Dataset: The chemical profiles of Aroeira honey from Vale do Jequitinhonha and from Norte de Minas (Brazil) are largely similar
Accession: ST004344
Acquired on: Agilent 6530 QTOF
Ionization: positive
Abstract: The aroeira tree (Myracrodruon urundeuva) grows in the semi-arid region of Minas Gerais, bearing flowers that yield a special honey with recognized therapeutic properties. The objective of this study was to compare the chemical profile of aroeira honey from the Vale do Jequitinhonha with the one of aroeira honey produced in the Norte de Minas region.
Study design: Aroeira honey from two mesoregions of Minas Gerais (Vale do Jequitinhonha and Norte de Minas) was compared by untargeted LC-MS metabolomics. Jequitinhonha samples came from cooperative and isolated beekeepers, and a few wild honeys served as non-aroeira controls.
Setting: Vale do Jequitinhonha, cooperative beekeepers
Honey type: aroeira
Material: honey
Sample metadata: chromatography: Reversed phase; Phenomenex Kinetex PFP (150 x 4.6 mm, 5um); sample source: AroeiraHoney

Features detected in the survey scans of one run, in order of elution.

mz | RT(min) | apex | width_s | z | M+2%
221.034 | 2.45 | 3.6e3 | 4 | - | -
129.054 | 2.45 | 3.3e3 | 8 | - | -
235.099 | 2.45 | 2.8e3 | 4 | - | -
152.024 | 2.45 | 2.6e3 | 5 | - | -
110.014 | 2.45 | 1.9e3 | 8 | - | -
545.139 | 2.45 | 1.4e3 | 3 | - | -
243.017 | 2.45 | 1.3e3 | 6 | - | -
331.058 | 2.45 | 1.0e3 | 4 | - | -
345.057 | 2.45 | 9.6e2 | 5 | - | -
204.087 | 2.46 | 3.9e3 | 14 | - | -
266.124 | 2.46 | 3.5e3 | 8 | - | -
146.023 | 2.46 | 3.1e3 | 5 | - | -
182.997 | 2.46 | 3.1e3 | 7 | - | -
102.092 | 2.46 | 2.3e3 | 3 | - | -
101.008 | 2.46 | 2.2e3 | 7 | - | -
131.018 | 2.46 | 1.5e3 | 6 | - | -
767.233 | 2.46 | 1.4e3 | 3 | 2 | -
648.235 | 2.46 | 1.2e3 | 13 | - | -
363.605 | 2.47 | 3.3e3 | 5 | - | -
147.076 | 2.47 | 2.7e3 | 4 | - | -
238.072 | 2.47 | 2.6e3 | 5 | - | -
434.622 | 2.47 | 2.5e3 | 3 | - | -
152.986 | 2.47 | 2.1e3 | 7 | - | -
245.114 | 2.47 | 1.9e3 | 5 | - | -
516.156 | 2.47 | 1.9e3 | 4 | - | -
280.052 | 2.47 | 1.5e3 | 4 | - | -
112.047 | 2.47 | 1.5e3 | 4 | - | -
677.200 | 2.47 | 1.3e3 | 3 | - | -
848.258 | 2.47 | 1.3e3 | 4 | - | -
261.101 | 2.47 | 1.3e3 | 3 | - | -
166.058 | 2.47 | 1.2e3 | 7 | - | -
155.028 | 2.48 | 3.7e3 | 6 | - | -
119.050 | 2.48 | 3.6e3 | 5 | - | -
117.055 | 2.48 | 3.5e3 | 7 | - | -
137.022 | 2.48 | 3.1e3 | 6 | - | -
144.066 | 2.48 | 3.1e3 | 11 | - | -
489.101 | 2.48 | 3.1e3 | 3 | - | -
307.011 | 2.48 | 2.9e3 | 3 | - | -
125.061 | 2.48 | 2.5e3 | 7 | - | -
198.969 | 2.48 | 2.3e3 | 9 | - | -
515.146 | 2.48 | 2.0e3 | 3 | - | -
345.107 | 2.48 | 1.9e3 | 7 | - | -
159.076 | 2.48 | 1.9e3 | 8 | - | -
167.029 | 2.48 | 1.7e3 | 4 | - | -
283.068 | 2.48 | 1.6e3 | 8 | - | -
217.050 | 2.48 | 1.6e3 | 5 | - | -
196.062 | 2.48 | 1.6e3 | 5 | - | -
261.096 | 2.48 | 1.4e3 | 6 | - | -
379.032 | 2.48 | 1.4e3 | 6 | - | -
425.115 | 2.48 | 1.3e3 | 3 | - | -
470.185 | 2.48 | 1.3e3 | 8 | - | -
263.123 | 2.48 | 1.2e3 | 4 | - | -
275.065 | 2.48 | 1.1e3 | 5 | - | -
344.089 | 2.48 | 1.1e3 | 5 | - | -
148.051 | 2.48 | 1.1e3 | 4 | - | -
126.031 | 2.48 | 1.0e3 | 3 | - | -
153.055 | 2.49 | 3.7e3 | 6 | - | -
101.023 | 2.49 | 3.4e3 | 5 | - | -
311.075 | 2.49 | 3.3e3 | 5 | - | -
282.117 | 2.49 | 3.2e3 | 5 | - | -
567.192 | 2.49 | 3.0e3 | 4 | - | -
208.062 | 2.49 | 2.9e3 | 6 | - | -
243.086 | 2.49 | 2.9e3 | 5 | - | -
113.071 | 2.49 | 2.6e3 | 5 | - | -
649.219 | 2.49 | 2.5e3 | 8 | 1 | -
183.064 | 2.49 | 2.2e3 | 6 | - | -
213.084 | 2.49 | 2.1e3 | 4 | - | -
224.063 | 2.49 | 1.9e3 | 4 | - | -
103.040 | 2.49 | 1.9e3 | 7 | - | -
226.079 | 2.49 | 1.8e3 | 5 | - | -
630.224 | 2.49 | 1.8e3 | 5 | - | -
187.060 | 2.49 | 1.7e3 | 5 | - | -
152.042 | 2.49 | 1.7e3 | 4 | - | -
131.050 | 2.49 | 1.6e3 | 6 | - | -
1063.336 | 2.49 | 1.3e3 | 5 | - | -
167.071 | 2.49 | 1.3e3 | 5 | - | -
231.019 | 2.49 | 1.3e3 | 4 | - | -
198.098 | 2.49 | 1.2e3 | 6 | - | -
526.164 | 2.49 | 1.2e3 | 3 | - | -
455.120 | 2.49 | 1.0e3 | 3 | - | -
364.596 | 2.49 | 1.0e3 | 3 | - | -
142.051 | 2.49 | 9.9e2 | 9 | - | -
631.219 | 2.49 | 9.8e2 | 3 | - | -
189.055 | 2.49 | 4.0e3 | 4 | - | -
246.098 | 2.49 | 4.0e3 | 6 | - | -
107.049 | 2.49 | 3.6e3 | 5 | - | -
137.060 | 2.49 | 3.6e3 | 6 | - | -
195.066 | 2.49 | 3.6e3 | 5 | - | -
757.239 | 2.49 | 3.5e3 | 4 | 1 | 30
559.168 | 2.49 | 3.4e3 | 4 | - | -
364.088 | 2.49 | 3.2e3 | 4 | - | -
901.282 | 2.49 | 2.9e3 | 5 | 1 | -
729.245 | 2.49 | 2.8e3 | 3 | - | -
179.070 | 2.49 | 2.5e3 | 6 | - | -
121.029 | 2.49 | 2.5e3 | 6 | - | -
186.077 | 2.49 | 2.4e3 | 10 | - | -
351.109 | 2.49 | 2.1e3 | 3 | - | -
175.040 | 2.49 | 2.0e3 | 7 | - | -
405.140 | 2.49 | 1.9e3 | 3 | - | -
173.043 | 2.49 | 1.6e3 | 4 | - | -
